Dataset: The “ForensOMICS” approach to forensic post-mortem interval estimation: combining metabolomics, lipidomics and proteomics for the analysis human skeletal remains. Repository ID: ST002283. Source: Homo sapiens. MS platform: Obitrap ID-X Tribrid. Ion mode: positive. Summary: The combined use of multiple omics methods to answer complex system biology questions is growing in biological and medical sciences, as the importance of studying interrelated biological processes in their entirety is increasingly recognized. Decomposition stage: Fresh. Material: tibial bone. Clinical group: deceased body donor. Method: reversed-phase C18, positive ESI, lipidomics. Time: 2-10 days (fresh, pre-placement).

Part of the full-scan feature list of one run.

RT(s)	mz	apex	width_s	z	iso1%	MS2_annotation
364	719.571	4.5e6	5	1	40	C39H79N2O7P [M+H]+
364	702.537	2.9e6	5	1	30
365	659.482	5.3e6	75	-	-
365	637.469	5.3e6	75	2	71
365	703.509	5.3e6	22	2	76
365	725.522	4.4e6	19	2	91
365	681.997	4.0e6	129	-	-
365	747.535	3.8e6	17	2	97
365	769.548	3.5e6	35	2	72
365	623.453	2.7e6	76	-	-
365	711.506	2.7e6	28	2	79
365	791.560	2.7e6	7	2	94
365	746.564	2.3e6	5	-	-
365	733.519	2.0e6	12	2	81
377	447.384	3.9e6	7	1	33	C29H51O3+
382	813.574	2.6e6	9	-	-
382	755.532	2.2e6	8	-	-
385	725.557	2.1e7	7	1	43
386	703.576	5.8e8	5	1	44
386	722.549	3.8e6	5	2	73
395	729.592	8.1e6	6	1	46	SM 36:2;O2, C41H81N2O6P [M+H]+
395	1194.818	7.6e6	5	1	87
395	689.493	2.5e6	97	-	-
401	758.570	3.8e6	6	1	51	C42H81NO8P+
401	566.479	2.5e6	5	1	37
405	492.479	4.3e6	6	1	38	C32H62NO2+
405	615.958	3.1e6	79	-	-
405	532.471	2.2e6	6	1	35
406	510.489	5.7e6	5	1	39	Cer 32:1;O2, C32H63NO3 [M+H]+
408	705.591	5.2e7	5	1	44	C39H82N2O6P+
408	727.573	2.1e6	6	1	47	C39H81N2NaO6P+
409	631.497	2.4e6	5	1	44
414	536.505	8.9e6	5	1	41
414	518.494	5.3e6	5	1	34	C34H64NO2+
414	571.429	3.2e6	68	-	-
414	593.945	2.6e6	50	-	-
414	558.486	2.4e6	6	1	37
414	645.467	2.9e6	81	-	-
414	549.417	2.6e6	78	2	64
416	536.166	3.7e6	5	1	52
418	717.591	1.6e7	6	1	46	C40H81N2O6P [M+H]+
430	742.576	2.4e6	6	1	36	PC O-34:3, C42H80NO7P [M+H]+
434	524.505	6.3e6	5	1	38	C33H65NO3 [M+H]+
434	506.494	4.6e6	5	1	35	C33H64NO2+
434	546.486	2.9e6	2	1	37
434	682.599	2.0e6	8	1	45	C41H80NO6+
438	719.607	2.1e6	6	1	35
442	734.570	1.6e7	5	1	46
446	731.607	7.2e7	5	1	47	C41H84N2O6P+
446	760.586	1.2e7	6	1	45	C42H82NO8P [M+H]+
446	753.589	3.6e6	5	1	45	C41H83N2NaO6P+
452	757.622	4.8e6	6	1	50	C43H86N2O6P+
452	783.638	2.8e6	5	1	47	SM 40:3;O2, C45H87N2O6P [M+H]+
454	608.526	5.7e6	5	1	37	C37H70NO5+
454	563.468	2.7e6	5	1	34	C35H63O5+
456	616.603	1.4e7	5	1	45	C41H78NO2+
457	786.601	3.0e6	5	1	43	PC 36:2, C44H84NO8P [M+H]+
457	809.654	2.8e6	9	1	50	C47H89N2O6P [M+H]+
462	615.456	5.1e6	137	-	-
462	593.443	3.9e6	46	-	-
462	659.984	3.7e6	134	2	43
462	556.443	3.0e6	91	1	28
462	644.495	2.2e6	30	1	38
462	601.440	2.2e6	37	-	-
462	689.995	2.1e6	63	-	-
462	667.982	2.0e6	60	-	-
465	538.520	1.0e8	5	1	37	Cer 34:1;O2, C34H67NO3 [M+H]+
465	520.510	6.8e7	5	1	38	C34H66NO2+
465	560.502	1.1e7	7	1	35
465	1076.032	7.5e6	4	1	76	C68H135N2O6+
465	1098.014	6.0e6	5	1	77
465	583.578	3.2e6	6	1	40
465	1121.090	2.0e6	4	1	82
465	733.623	9.6e6	5	1	43	SM 36:0;O2, C41H85N2O6P [M+H]+
467	594.510	6.5e6	6	1	43
467	566.479	3.0e6	5	1	41	C34H64NO5+
469	608.526	2.6e6	8	1	43
470	718.576	2.4e6	5	1	46	PC O-32:1, C40H80NO7P [M+H]+
470	564.536	3.8e6	5	1	37	Cer 36:2;O2, C36H69NO3 [M+H]+
474	745.623	2.1e6	5	1	43	SM 37:1;O2, C42H85N2O6P [M+H]+
475	709.516	6.7e7	9	1	25
475	686.440	4.6e6	8	1	28
475	663.455	2.6e8	6	1	46
475	736.544	4.9e6	8	1	50
475	773.539	2.0e6	7	1	54
477	680.481	2.1e8	6	1	48
477	708.512	1.4e8	9	-	-
477	685.436	9.9e6	8	-	-
477	634.541	4.6e6	7	1	42
477	532.440	2.7e6	5	1	32
477	515.414	2.2e6	5	1	35
484	540.536	9.8e6	4	1	38
487	632.599	3.8e7	6	1	45	C41H78NO3+
490	726.024	3.5e6	83	-	-
490	681.997	3.3e6	83	-	-
490	552.536	4.3e6	5	1	41	Cer 35:1;O2, C35H69NO3 [M+H]+
490	534.526	2.1e6	5	1	43	C35H68NO2+
492	762.602	3.8e6	5	1	49	PC 34:0, C42H84NO8P [M+H]+
494	550.630	3.5e6	6	1	44
495	788.616	2.9e6	6	1	48	PC 36:1, C44H86NO8P [M+H]+
